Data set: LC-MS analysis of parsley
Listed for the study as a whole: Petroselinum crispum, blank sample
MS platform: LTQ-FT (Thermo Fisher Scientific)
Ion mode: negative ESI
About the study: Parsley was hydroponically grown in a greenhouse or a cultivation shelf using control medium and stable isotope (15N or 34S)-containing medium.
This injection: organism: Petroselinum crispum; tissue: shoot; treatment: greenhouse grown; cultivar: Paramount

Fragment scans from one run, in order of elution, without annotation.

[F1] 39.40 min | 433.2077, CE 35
161.0528 (5), 225.2272 (11), 387.2136 (100), 415.2786 (6)

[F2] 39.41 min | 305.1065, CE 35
96.9087 (100), 175.0579 (4), 261.1871 (6), 286.0901 (7), 287.1205 (8)

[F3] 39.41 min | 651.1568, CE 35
285.1136 (26), 327.1429 (6), 429.1298 (4), 447.1750 (100), 488.2737 (7), 489.1823 (43), 591.2356 (5), 606.3101 (3)

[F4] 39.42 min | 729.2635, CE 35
341.2560 (30), 343.1974 (6), 363.3824 (18), 387.4065 (9), 391.1708 (16), 409.4246 (7), 417.0434 (6), 473.3321 (7), 481.3052 (35), 495.2166 (9), 507.2866 (13), 516.0128 (11), 523.9279 (20), 525.2925 (16), 529.3723 (8), 547.2454 (7), 549.2424 (7), 551.8069 (8), 553.5781 (16), 567.0943 (15), 568.2602 (53), 569.2037 (9), 571.5436 (8), 608.4190 (11), 609.2615 (15), 629.2307 (13), 639.2172 (18), 649.2554 (11), 667.3401 (7), 668.3338 (13), 669.3218 (24), 685.3335 (100), 695.2824 (33), 699.5679 (10), 710.5496 (66), 711.3624 (83)

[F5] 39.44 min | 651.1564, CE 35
285.0148 (28), 327.1420 (7), 429.1852 (4), 447.1290 (100), 488.0845 (5), 489.1271 (48), 591.1359 (4)

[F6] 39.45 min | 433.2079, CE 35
139.1074 (20), 161.1432 (15), 177.1105 (10), 197.1548 (20), 251.2511 (43), 271.1086 (49), 281.2002 (14), 301.0915 (36), 313.1301 (39), 317.7308 (12), 333.2648 (10), 341.1233 (52), 345.3152 (19), 371.2784 (37), 387.3802 (92), 388.7031 (39), 397.3050 (19), 413.4834 (36), 415.1173 (100)

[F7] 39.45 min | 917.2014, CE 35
370.7015 (56), 531.1294 (57), 694.2244 (100), 695.3887 (32), 898.8557 (35)

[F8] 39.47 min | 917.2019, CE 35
428.9229 (29), 540.9797 (79), 644.5375 (43), 722.3078 (95), 737.8815 (100), 763.5903 (35), 795.8848 (39), 802.5019 (30), 855.3395 (79), 875.7233 (48), 899.5862 (91)

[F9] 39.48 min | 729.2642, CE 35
275.0929 (6), 291.2836 (8), 326.9536 (9), 331.3618 (13), 391.4138 (5), 459.1472 (13), 466.3334 (6), 479.5214 (8), 481.3182 (52), 507.2297 (29), 521.2786 (7), 525.3458 (21), 529.5125 (7), 535.4016 (6), 537.3900 (7), 549.3430 (5), 553.3622 (38), 567.2351 (19), 568.3545 (26), 569.3502 (8), 591.0521 (12), 597.1711 (6), 606.3218 (7), 628.9636 (19), 638.9357 (9), 641.5612 (9), 643.3716 (6), 649.5249 (9), 651.4700 (6), 667.4258 (6), 676.3307 (20), 677.1840 (17), 685.3154 (69), 695.1434 (9), 710.6520 (30), 711.3730 (100)

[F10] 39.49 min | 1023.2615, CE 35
595.2216 (20), 653.4567 (57), 685.3777 (29), 750.2297 (69), 829.7579 (27), 847.2975 (38), 1005.0542 (100)

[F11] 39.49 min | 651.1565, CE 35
285.1090 (34), 286.1468 (16), 327.0842 (8), 328.1550 (6), 430.2354 (3), 447.1660 (96), 448.1704 (100), 488.3124 (5), 489.2538 (56), 490.1882 (43), 592.2241 (5)

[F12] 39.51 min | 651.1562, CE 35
285.0505 (32), 286.1459 (11), 327.0675 (8), 328.1654 (4), 447.1457 (100), 448.1204 (61), 488.2455 (5), 489.1285 (51), 490.1771 (32)

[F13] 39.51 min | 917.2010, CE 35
289.7833 (27), 378.3222 (18), 498.3149 (40), 619.2859 (43), 693.8648 (100), 697.3608 (34), 698.3052 (61), 743.0624 (44), 755.3603 (30), 772.3079 (20), 797.4492 (33), 800.5772 (88), 828.0269 (24), 874.5064 (26), 900.1132 (58)

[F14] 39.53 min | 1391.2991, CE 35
651.1460 (31), 694.0005 (19), 882.3802 (32), 1059.7573 (100), 1183.2688 (11), 1184.0034 (24), 1356.6233 (28), 1371.6910 (20)

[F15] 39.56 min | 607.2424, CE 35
269.0226 (14), 270.8796 (14), 322.3877 (4), 340.0369 (4), 401.3915 (8), 415.3566 (3), 431.3511 (8), 445.2961 (5), 446.4139 (7), 467.1142 (5), 474.9403 (6), 518.8727 (7), 527.2703 (3), 545.1874 (9), 547.1127 (14), 561.1681 (25), 563.1655 (6), 565.1590 (17), 571.2476 (11), 589.2919 (100)

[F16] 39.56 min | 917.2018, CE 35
399.1559 (39), 502.4476 (33), 521.4457 (24), 531.6996 (58), 536.5046 (76), 560.1799 (100), 682.3737 (93), 738.5600 (89), 741.0774 (37), 763.1426 (38), 764.2471 (40), 796.0820 (24), 856.4780 (66), 858.2224 (25), 899.9781 (20)

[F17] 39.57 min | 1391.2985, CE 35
651.1057 (18), 758.8103 (46), 769.4967 (44), 803.9692 (100), 882.1884 (74), 1077.8472 (55), 1276.8829 (19), 1328.4871 (52), 1346.2961 (65), 1347.0472 (40), 1356.4614 (44), 1372.1594 (86), 1373.6729 (35)

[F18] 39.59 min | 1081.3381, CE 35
739.3300 (57), 769.3790 (50), 839.0095 (28), 905.6698 (50), 929.7230 (22), 960.2296 (40), 1023.4863 (100), 1062.9744 (27)

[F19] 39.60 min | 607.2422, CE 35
220.2601 (6), 240.8405 (5), 269.0877 (16), 270.1479 (8), 273.2430 (3), 314.9988 (4), 335.0706 (4), 345.2393 (7), 385.1421 (6), 389.0197 (4), 392.2121 (7), 401.3962 (9), 406.9496 (7), 413.3887 (4), 431.3303 (17), 445.2198 (6), 470.7769 (5), 477.3124 (3), 509.2585 (9), 519.3863 (7), 531.4610 (7), 535.3326 (31), 545.1332 (20), 547.2836 (22), 557.2040 (5), 560.9802 (34), 563.4582 (51), 565.0085 (27), 571.4343 (20), 587.1818 (3), 589.1802 (100), 590.3233 (4), 592.2995 (4)

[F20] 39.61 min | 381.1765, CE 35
160.9698 (13), 249.1460 (100)

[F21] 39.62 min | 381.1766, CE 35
160.9684 (11), 249.1057 (100)

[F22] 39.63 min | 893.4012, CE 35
271.3366 (8), 312.1694 (18), 345.2489 (6), 431.2925 (4), 461.4865 (10), 477.1873 (5), 479.2898 (8), 489.4937 (5), 507.3776 (7), 534.5449 (12), 537.4413 (9), 555.4189 (27), 601.1107 (6), 602.4694 (6), 670.1907 (9), 708.6145 (8), 713.1912 (14), 717.4970 (11), 731.1638 (33), 760.5138 (10), 778.3505 (9), 803.2605 (6), 807.3803 (21), 831.0894 (17), 833.0394 (40), 845.3303 (7), 849.3384 (100), 857.1816 (13), 874.1295 (9), 875.3333 (19), 876.3292 (4)

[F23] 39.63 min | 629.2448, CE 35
193.1320 (7), 235.1464 (8), 242.9887 (6), 273.2705 (49), 277.0402 (5), 291.1521 (100), 337.0670 (33), 355.0305 (4), 443.1124 (75), 445.2119 (3), 496.3751 (5), 585.0132 (4), 611.3672 (11)

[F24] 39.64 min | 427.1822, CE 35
263.2180 (4), 265.2693 (5), 283.2358 (10), 293.3332 (7), 294.1299 (4), 321.0821 (6), 352.2151 (4), 381.3161 (100), 383.1494 (17)

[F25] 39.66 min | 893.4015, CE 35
298.8597 (6), 327.3996 (11), 353.1545 (14), 375.1276 (18), 431.2225 (7), 479.4439 (9), 491.1002 (11), 507.3154 (28), 529.0991 (5), 547.5011 (6), 551.1362 (5), 556.0942 (6), 573.4348 (8), 585.3432 (12), 650.4713 (15), 665.4429 (12), 666.8770 (15), 678.4691 (6), 685.0710 (24), 717.6014 (33), 731.1926 (5), 745.3737 (7), 749.6749 (7), 764.3586 (22), 802.9791 (45), 811.9506 (17), 833.2748 (6), 835.2604 (14), 844.0351 (8), 848.0345 (8), 849.1518 (56), 857.3737 (31), 861.5776 (17), 863.2349 (15), 874.7238 (25), 875.4248 (100)

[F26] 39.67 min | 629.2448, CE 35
193.0751 (8), 235.1975 (7), 273.2165 (53), 277.0864 (6), 291.2689 (100), 337.1402 (29), 355.1263 (4), 443.1423 (67), 496.3599 (4), 585.3004 (6), 611.2277 (14)

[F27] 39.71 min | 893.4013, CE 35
313.9397 (11), 427.0881 (11), 429.1321 (23), 453.2022 (22), 454.1304 (8), 467.1025 (12), 492.0032 (10), 499.2275 (8), 507.3220 (17), 508.2034 (38), 512.0898 (100), 536.3397 (11), 538.1644 (24), 572.0359 (28), 632.1904 (22), 665.9814 (14), 674.1734 (27), 718.4796 (38), 733.3616 (17), 760.2756 (9), 762.6700 (11), 772.1286 (12), 774.7484 (16), 779.5419 (37), 786.2831 (33), 807.9510 (13), 850.3302 (25), 874.2537 (33), 876.3369 (85)

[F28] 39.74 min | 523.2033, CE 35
199.1368 (5), 361.2161 (4), 391.2795 (4), 400.1298 (4), 403.2639 (9), 463.3247 (9), 477.2067 (100), 481.2914 (9), 504.6859 (9), 505.4033 (17)

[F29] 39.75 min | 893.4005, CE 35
304.0649 (16), 417.0876 (9), 417.8892 (17), 433.3017 (5), 440.4539 (9), 443.3735 (14), 489.5241 (6), 505.3157 (14), 508.1708 (9), 512.1768 (100), 525.8324 (18), 549.5420 (8), 562.3796 (14), 604.4679 (18), 631.4005 (9), 643.9265 (6), 653.4821 (13), 672.2587 (12), 712.6588 (12), 716.4125 (8), 720.2568 (11), 723.2355 (7), 760.4009 (25), 762.4760 (6), 773.1896 (5), 776.3412 (17), 778.3685 (9), 803.2981 (6), 808.3375 (10), 834.1789 (19), 850.3437 (57), 858.2762 (30), 859.9306 (11), 862.2068 (6), 863.2448 (13), 876.3126 (44)

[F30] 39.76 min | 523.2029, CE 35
199.1011 (7), 259.2150 (8), 361.2318 (4), 391.3315 (4), 399.2538 (3), 400.0813 (6), 402.7700 (4), 403.4424 (17), 421.3529 (6), 463.3972 (13), 477.1744 (100), 481.3243 (14), 504.2480 (5), 505.3364 (30)
